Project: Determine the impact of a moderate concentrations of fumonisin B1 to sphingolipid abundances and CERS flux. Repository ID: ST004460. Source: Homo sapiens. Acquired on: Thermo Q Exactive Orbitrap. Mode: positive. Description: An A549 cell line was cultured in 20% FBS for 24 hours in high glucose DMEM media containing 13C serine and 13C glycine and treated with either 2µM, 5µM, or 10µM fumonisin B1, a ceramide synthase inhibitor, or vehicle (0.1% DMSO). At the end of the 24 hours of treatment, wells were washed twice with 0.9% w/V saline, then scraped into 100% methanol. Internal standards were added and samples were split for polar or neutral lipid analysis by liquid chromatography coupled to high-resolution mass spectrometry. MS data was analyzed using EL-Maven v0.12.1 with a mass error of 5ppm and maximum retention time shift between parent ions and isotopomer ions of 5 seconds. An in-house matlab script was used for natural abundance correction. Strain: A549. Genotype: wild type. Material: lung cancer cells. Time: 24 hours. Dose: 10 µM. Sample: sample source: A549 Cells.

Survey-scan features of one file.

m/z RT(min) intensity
1588.132 11.57 1.8e6
716.523 11.57 1.7e7
764.522 11.57 9.3e6
1502.117 11.57 2.5e6
704.559 11.57 2.1e6
623.504 11.57 2.1e6
758.570 11.58 4.9e8
782.569 11.58 3.8e8
780.552 11.58 2.2e7
804.552 11.58 1.7e7
1516.132 11.58 1.4e7
1564.132 11.58 1.1e7
785.578 11.58 8.9e6
1478.118 11.58 3.5e6
586.439 11.58 1.6e6
660.308 11.59 6.3e7
1540.132 11.59 2.1e7
796.525 11.59 1.9e6
677.335 11.60 1.5e7
690.543 11.60 8.3e6
682.290 11.60 3.6e6
1480.076 11.60 3.3e6
1504.075 11.60 2.5e6
720.366 11.60 2.3e6
1474.082 11.60 2.1e6
820.525 11.60 1.7e6
722.512 11.62 2.7e7
599.504 11.62 7.0e6
1498.085 11.62 3.4e6
1522.084 11.62 2.5e6
740.523 11.63 3.5e7
788.296 11.63 2.8e6
882.601 11.63 2.3e6
581.493 11.63 1.8e6
832.585 11.63 5.1e7
766.574 11.63 9.7e6
718.529 11.63 7.6e6
854.567 11.63 2.3e6
762.504 11.63 1.7e6
692.559 11.65 2.3e7
1590.148 11.65 4.0e6
1528.132 11.66 2.1e6
710.512 11.66 1.9e6
1567.152 11.67 5.3e6
1504.132 11.67 4.0e6
934.638 11.67 1.9e6
790.539 11.68 9.6e6
657.582 11.68 2.5e6
649.519 11.68 1.8e6
808.585 11.69 2.6e8
746.570 11.69 2.1e8
830.567 11.69 1.2e7
1559.180 11.69 1.6e6
751.601 11.70 6.4e7
1554.149 11.70 5.1e6
1616.164 11.70 4.0e6
1493.135 11.70 2.6e6
750.596 11.70 2.1e6
1592.162 11.70 3.5e6
1568.158 11.70 3.3e6
1530.147 11.70 2.9e6
1574.116 11.71 2.0e6
625.519 11.72 1.1e7
709.554 11.72 9.7e6
568.535 11.72 2.0e6
1526.108 11.72 1.9e6
1512.102 11.72 1.9e6
766.538 11.73 6.3e7
792.590 11.73 6.1e6
858.601 11.73 4.6e6
704.523 11.73 3.2e6
788.520 11.74 2.9e6
1550.113 11.74 1.8e6
742.539 11.75 1.2e7
601.519 11.75 2.7e6
674.512 11.76 6.1e6
784.585 11.77 1.7e8
716.559 11.77 2.2e7
1484.921 11.77 5.4e6
740.556 11.77 3.3e6
856.583 11.77 1.9e6
780.590 11.77 1.7e6
731.607 11.78 2.2e7
836.606 11.78 7.0e6
832.264 11.78 4.9e6
820.586 11.78 2.5e6
849.290 11.78 2.3e6
772.585 11.80 8.6e7
790.575 11.80 8.3e6
1194.819 11.80 7.0e6
794.567 11.80 4.2e6
1480.131 11.80 2.1e6
1518.148 11.81 7.7e6
1543.152 11.81 4.1e6
730.539 11.81 4.1e6
520.509 11.81 1.6e6
718.575 11.82 6.5e7
1502.107 11.82 2.9e6
792.554 11.82 2.5e6
734.570 11.83 6.2e8
